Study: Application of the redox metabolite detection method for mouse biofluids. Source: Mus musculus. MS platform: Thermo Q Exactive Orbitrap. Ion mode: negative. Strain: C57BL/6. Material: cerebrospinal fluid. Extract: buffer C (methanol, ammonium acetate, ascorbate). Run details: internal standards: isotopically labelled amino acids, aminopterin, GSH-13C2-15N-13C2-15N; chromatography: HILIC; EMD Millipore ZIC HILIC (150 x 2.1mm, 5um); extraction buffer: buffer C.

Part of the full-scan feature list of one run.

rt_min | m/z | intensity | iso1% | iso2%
19.70 | 845.229 | 6.3e4 | 84 | -
19.70 | 825.231 | 5.7e4 | - | -
19.70 | 182.989 | 4.6e4 | - | -
19.70 | 334.918 | 4.5e4 | - | -
19.70 | 228.950 | 4.3e4 | - | -
19.70 | 362.891 | 4.0e4 | - | -
19.70 | 91.638 | 2.4e4 | - | -
19.70 | 271.938 | 2.0e4 | - | -
19.72 | 314.918 | 5.1e4 | - | -
19.73 | 767.418 | 1.5e5 | - | -
19.73 | 314.900 | 1.4e5 | - | -
19.73 | 228.943 | 1.2e5 | - | -
19.73 | 864.723 | 1.0e5 | - | -
19.73 | 162.967 | 9.6e4 | - | -
19.73 | 188.948 | 9.5e4 | - | -
19.73 | 122.972 | 9.2e4 | - | -
19.73 | 372.894 | 7.2e4 | - | -
19.73 | 860.386 | 6.3e4 | - | -
19.73 | 560.317 | 6.1e4 | 84 | -
19.73 | 898.210 | 5.6e4 | - | -
19.73 | 186.972 | 5.3e4 | - | -
19.73 | 931.196 | 5.3e4 | - | -
19.73 | 931.027 | 5.1e4 | - | -
19.73 | 206.960 | 4.0e4 | - | -
19.73 | 334.875 | 4.0e4 | - | -
19.73 | 270.929 | 3.8e4 | - | -
19.73 | 376.907 | 3.6e4 | - | -
19.73 | 224.083 | 3.4e4 | - | -
19.73 | 92.025 | 3.3e4 | - | -
19.73 | 91.639 | 3.2e4 | - | -
19.73 | 580.314 | 3.2e4 | - | -
19.73 | 966.685 | 3.1e4 | - | -
19.73 | 93.019 | 3.1e4 | - | -
19.73 | 450.842 | 3.1e4 | - | -
19.73 | 719.433 | 2.9e4 | - | -
19.73 | 147.963 | 2.8e4 | - | -
19.73 | 114.020 | 2.5e4 | - | -
19.75 | 190.944 | 1.3e5 | - | -
19.75 | 82.975 | 7.7e4 | - | -
19.75 | 140.984 | 4.3e4 | - | -
19.75 | 105.936 | 3.5e4 | - | -
19.75 | 683.777 | 3.3e4 | - | -
19.75 | 166.041 | 2.8e4 | - | -
19.75 | 803.741 | 2.3e4 | - | -
19.78 | 394.966 | 1.1e5 | - | -
19.78 | 228.920 | 9.1e4 | - | -
19.78 | 442.865 | 8.6e4 | - | -
19.78 | 188.948 | 6.9e4 | - | -
19.78 | 228.917 | 4.3e4 | - | -
19.78 | 732.762 | 3.7e4 | - | -
19.78 | 168.973 | 3.5e4 | - | -
19.78 | 438.866 | 3.2e4 | - | -
19.78 | 356.904 | 3.2e4 | - | -
19.78 | 416.900 | 2.7e4 | - | -
19.78 | 515.831 | 2.7e4 | - | -
19.78 | 96.009 | 2.5e4 | - | -
19.78 | 503.824 | 2.4e4 | - | -
19.78 | 384.876 | 2.2e4 | - | -
19.78 | 233.924 | 2.1e4 | - | -
19.80 | 237.932 | 8.8e4 | - | -
19.80 | 96.977 | 6.1e4 | - | -
19.80 | 100.989 | 5.8e4 | - | -
19.80 | 803.407 | 3.5e4 | - | -
19.80 | 168.962 | 2.4e4 | - | -
19.80 | 169.123 | 2.0e4 | - | -
19.83 | 185.972 | 6.3e4 | - | -
19.83 | 122.962 | 5.0e4 | - | -
19.83 | 111.020 | 2.6e4 | - | -
19.83 | 185.082 | 2.5e4 | - | -
19.86 | 200.957 | 9.6e4 | - | -
19.86 | 789.743 | 6.1e4 | - | -
19.86 | 803.073 | 5.5e4 | - | -
19.86 | 188.929 | 4.9e4 | - | -
19.86 | 356.885 | 3.5e4 | - | -
19.88 | 93.035 | 1.5e5 | - | -
19.88 | 394.966 | 1.1e5 | - | -
19.88 | 122.972 | 4.2e4 | - | -
19.88 | 825.397 | 4.1e4 | - | -
19.88 | 896.042 | 4.0e4 | - | -
19.88 | 754.422 | 3.1e4 | - | -
19.88 | 155.071 | 2.9e4 | - | -
19.88 | 179.056 | 2.8e4 | - | -
19.88 | 122.033 | 2.3e4 | - | -
19.88 | 951.693 | 2.2e4 | - | -
19.91 | 117.019 | 1.4e5 | - | -
19.91 | 99.009 | 9.5e4 | - | -
19.91 | 860.386 | 3.6e4 | - | -
19.91 | 151.076 | 2.1e4 | - | -
19.93 | 93.018 | 2.7e4 | - | -
19.93 | 966.350 | 2.3e4 | - | -
19.93 | 145.123 | 2.2e4 | - | -
19.96 | 89.024 | 2.6e5 | - | -
19.96 | 394.965 | 1.3e5 | - | -
19.96 | 931.027 | 2.7e4 | - | -
19.96 | 384.876 | 2.3e4 | - | -
19.98 | 808.064 | 3.3e4 | - | -
19.98 | 99.045 | 3.1e4 | - | -
19.98 | 838.729 | 2.0e4 | - | -
19.98 | 492.845 | 2.0e4 | - | -
20.01 | 684.781 | 4.9e4 | - | -
20.01 | 556.807 | 3.3e4 | - | -
20.01 | 239.140 | 2.3e4 | - | -
20.01 | 112.040 | 2.1e4 | - | -
20.01 | 112.999 | 2.0e4 | - | -
20.03 | 843.386 | 4.3e4 | - | -
20.03 | 439.863 | 3.9e4 | - | -
20.03 | 662.772 | 2.8e4 | - | -
20.03 | 894.703 | 2.7e4 | - | -
20.03 | 495.835 | 2.7e4 | - | -
20.03 | 621.796 | 2.5e4 | - | -
20.06 | 799.730 | 5.9e4 | - | -
20.06 | 830.054 | 2.7e4 | - | -
20.08 | 620.786 | 6.2e4 | - | -
20.08 | 450.842 | 2.8e4 | - | -
20.08 | 147.030 | 1.0e5 | - | -
20.08 | 99.009 | 7.8e4 | - | -
20.08 | 673.769 | 7.1e4 | - | -
20.08 | 726.751 | 6.1e4 | - | -
20.08 | 905.695 | 4.4e4 | - | -
20.08 | 852.716 | 4.2e4 | - | -
20.08 | 576.803 | 3.5e4 | - | -
20.08 | 885.699 | 3.5e4 | 62 | -
20.08 | 724.088 | 3.1e4 | - | -
20.08 | 938.680 | 2.9e4 | - | -
20.08 | 152.035 | 2.7e4 | - | -
20.08 | 409.855 | 2.1e4 | - | -
20.11 | 746.747 | 6.8e4 | - | -
20.11 | 640.782 | 5.8e4 | 28 | -
20.11 | 693.765 | 5.7e4 | - | -
20.11 | 779.735 | 5.7e4 | - | -
20.11 | 832.716 | 4.8e4 | - | -
20.11 | 291.895 | 4.7e4 | - | -
20.11 | 681.756 | 3.2e4 | - | -
20.11 | 609.790 | 3.1e4 | - | -
20.11 | 336.889 | 2.6e4 | - | -
20.11 | 587.798 | 2.3e4 | - | -
20.11 | 715.755 | 2.2e4 | - | -
20.11 | 183.103 | 2.0e4 | - | -
20.13 | 311.891 | 3.3e4 | - | -
20.13 | 840.705 | 9.1e4 | 29 | -
20.13 | 562.800 | 7.9e4 | - | -
20.13 | 946.670 | 6.5e4 | - | -
20.13 | 567.802 | 5.2e4 | - | -
20.13 | 397.860 | 4.5e4 | - | -
20.13 | 523.820 | 3.8e4 | - | -
20.13 | 356.885 | 3.5e4 | - | -
20.13 | 682.770 | 2.8e4 | - | -
20.13 | 648.769 | 2.7e4 | - | -
20.13 | 389.871 | 2.6e4 | - | -
20.13 | 787.723 | 2.5e4 | - | -
20.13 | 93.019 | 2.5e4 | - | -
20.13 | 169.124 | 2.5e4 | - | -
20.13 | 334.887 | 2.4e4 | - | -
20.13 | 575.789 | 2.4e4 | - | -
20.13 | 860.702 | 2.3e4 | - | -
20.13 | 629.785 | 2.3e4 | - | -
20.13 | 461.837 | 2.1e4 | - | -
20.15 | 668.765 | 3.2e4 | - | -
20.16 | 408.855 | 1.6e5 | - | -
20.16 | 628.773 | 1.2e5 | - | -
20.16 | 522.806 | 1.0e5 | - | -
20.16 | 734.738 | 7.4e4 | - | -
20.16 | 364.874 | 7.1e4 | - | -
20.16 | 344.877 | 5.5e4 | - | -
20.16 | 417.856 | 4.0e4 | - | -
20.16 | 503.823 | 3.2e4 | - | -
20.16 | 564.794 | 2.9e4 | - | -
20.16 | 880.697 | 2.0e4 | - | -
20.18 | 355.873 | 1.0e5 | 19 | -
20.18 | 456.835 | 1.3e5 | - | -
20.18 | 375.869 | 8.7e4 | - | -
20.18 | 856.679 | 3.9e4 | - | -
20.18 | 127.999 | 3.1e4 | - | -
20.18 | 962.644 | 2.6e4 | - | -
20.18 | 595.784 | 2.3e4 | - | -
20.18 | 391.867 | 2.3e4 | - | -
20.18 | 326.188 | 2.2e4 | - | -
20.18 | 433.830 | 2.2e4 | - | -
20.18 | 511.809 | 2.0e4 | - | -
20.21 | 405.847 | 2.7e4 | - | -
20.23 | 425.842 | 2.2e4 | - | -
20.23 | 310.878 | 2.4e5 | - | -
20.23 | 416.842 | 2.3e5 | 6 | -
20.23 | 350.871 | 2.3e5 | - | -
20.23 | 306.985 | 4.4e4 | - | -
20.23 | 363.860 | 3.5e4 | - | -
20.23 | 750.714 | 3.0e4 | - | -
20.23 | 352.865 | 2.7e4 | - | -
20.23 | 432.921 | 2.0e4 | - | -
20.25 | 328.888 | 2.0e4 | - | -
20.26 | 372.860 | 3.3e4 | - | -
20.26 | 578.774 | 3.2e4 | - | -
20.26 | 246.904 | 2.5e4 | - | -
20.26 | 383.857 | 2.3e4 | - | -
20.26 | 474.806 | 2.1e4 | - | -
20.26 | 300.917 | 2.0e4 | - | -
20.26 | 500.815 | 2.0e4 | - | -
20.26 | 494.831 | 2.0e4 | - | -
20.28 | 644.746 | 4.5e4 | - | -
20.28 | 388.868 | 2.6e4 | - | -
